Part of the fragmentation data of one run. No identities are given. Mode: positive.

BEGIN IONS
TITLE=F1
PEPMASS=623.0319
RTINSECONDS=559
623.0304 41
558.0182 12
540.0073 35
477.9925 17
475.9940 7
455.9869 5
413.9782 5
393.9696 5
268.9983 46
266.8929 8
255.9861 6
254.9831 100
252.8790 5
244.9485 7
240.9684 46
230.9388 5
228.9840 22
226.9536 9
214.9659 15
200.9507 9
187.9984 5
186.9953 75
184.8886 7
173.9809 5
172.9801 60
158.9652 5
104.9918 27
90.9757 7
END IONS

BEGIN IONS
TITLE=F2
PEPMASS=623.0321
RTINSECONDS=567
623.0330 86
558.0156 31
541.0074 9
540.0062 100
478.9849 5
477.9899 32
475.9948 20
457.9830 6
455.9886 14
415.9734 12
413.9786 10
393.9692 15
391.9764 4
353.9566 5
351.9617 8
349.9628 5
331.9534 10
311.9487 4
289.9411 5
END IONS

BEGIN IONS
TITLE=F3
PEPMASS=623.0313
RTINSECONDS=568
623.0330 100
558.0159 30
541.0067 8
540.0067 98
477.9900 29
475.9956 18
457.9849 4
455.9871 17
415.9706 10
413.9778 11
395.9660 5
393.9699 16
353.9562 4
351.9601 7
331.9527 7
289.9425 6
END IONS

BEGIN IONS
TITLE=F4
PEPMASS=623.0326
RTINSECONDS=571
623.0327 100
558.0160 33
541.0109 11
540.0054 93
477.9875 36
475.9926 19
457.9828 5
455.9884 15
415.9749 12
413.9773 12
393.9719 20
351.9600 8
331.9538 9
289.9443 6
END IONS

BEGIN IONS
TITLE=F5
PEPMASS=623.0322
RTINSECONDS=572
623.0319 100
559.0145 5
558.0159 33
541.0112 8
540.0063 89
477.9900 34
475.9932 19
455.9863 14
415.9736 11
413.9770 11
393.9694 14
373.9646 4
351.9613 7
331.9527 11
329.9603 4
291.9408 6
290.9271 4
289.9439 5
END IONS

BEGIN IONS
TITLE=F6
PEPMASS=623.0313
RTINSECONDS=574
623.0323 100
558.0166 37
541.0092 9
540.0059 93
478.9872 4
477.9897 40
475.9932 21
457.9850 6
455.9883 16
415.9727 14
413.9763 17
393.9702 19
353.9556 5
351.9624 7
331.9543 10
289.9427 6
END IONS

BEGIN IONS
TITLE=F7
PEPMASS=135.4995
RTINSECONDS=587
125.0086 7
118.9295 6
116.9273 7
116.9086 15
116.0064 29
108.9591 5
104.0152 19
95.0092 100
90.9490 11
86.0033 34
79.0212 7
END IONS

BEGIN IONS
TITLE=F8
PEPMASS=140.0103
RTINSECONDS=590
124.9621 34
108.0153 39
105.0119 40
104.0152 38
101.9968 38
96.9925 20
95.0089 44
79.0216 100
END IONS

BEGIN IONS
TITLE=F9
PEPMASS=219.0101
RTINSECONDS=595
205.9816 5
179.0135 14
168.9597 5
163.9905 6
161.0031 68
159.0064 100
157.0113 21
155.9742 4
152.9666 9
150.9532 7
145.9789 38
143.9833 30
142.9885 7
141.9870 5
140.9963 11
134.9558 22
132.9590 6
127.9682 4
101.9470 6
97.0065 7
79.0217 13
END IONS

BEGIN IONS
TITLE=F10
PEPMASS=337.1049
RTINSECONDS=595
337.1026 17
277.0525 8
258.9878 13
256.9583 16
217.9825 8
216.9924 7
215.9860 100
200.9607 7
198.9836 23
197.9739 85
196.9557 63
180.9696 7
179.9657 35
178.9448 37
169.9306 12
168.9607 10
156.0759 12
155.9828 10
154.9624 9
152.9663 42
150.9523 13
137.9714 14
134.9561 41
125.9602 10
119.9613 30
110.0704 9
107.9517 8
101.9496 48
END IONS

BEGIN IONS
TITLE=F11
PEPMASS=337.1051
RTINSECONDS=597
337.1082 9
276.9998 9
258.9888 17
256.9582 9
231.1165 6
215.9849 100
200.9617 9
199.9705 9
198.9873 27
198.9527 8
197.9753 78
196.9563 66
184.9535 7
180.9113 7
179.9632 54
178.9457 36
174.9834 8
152.9664 39
150.9513 16
137.9695 15
136.9527 17
134.9567 29
119.9594 35
110.0728 15
107.9515 6
101.9503 45
90.9476 14
89.9359 7
END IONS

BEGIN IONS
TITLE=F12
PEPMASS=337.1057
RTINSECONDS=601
337.1078 8
275.9890 7
258.9893 13
257.9764 15
217.9747 6
215.9853 92
201.0143 9
198.9892 11
197.9743 100
196.9559 72
185.9540 6
182.9446 12
179.9634 48
178.9456 39
174.9845 10
168.9592 7
155.9805 18
152.9641 21
150.9509 8
137.9693 18
135.8897 6
134.9549 26
125.9594 12
119.9603 21
118.9233 10
101.9498 45
90.9481 9
89.9401 12
END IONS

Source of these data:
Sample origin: Bacteroides thetaiotaomicron
Instrument: impact HD
Sample: strain: VPI-5482; material: bacterial culture; extract: methanol-water (1:1); treatment: reference chemical compound mix; setting: anaerobic; medium: diluted BHI; time: 48 h
Data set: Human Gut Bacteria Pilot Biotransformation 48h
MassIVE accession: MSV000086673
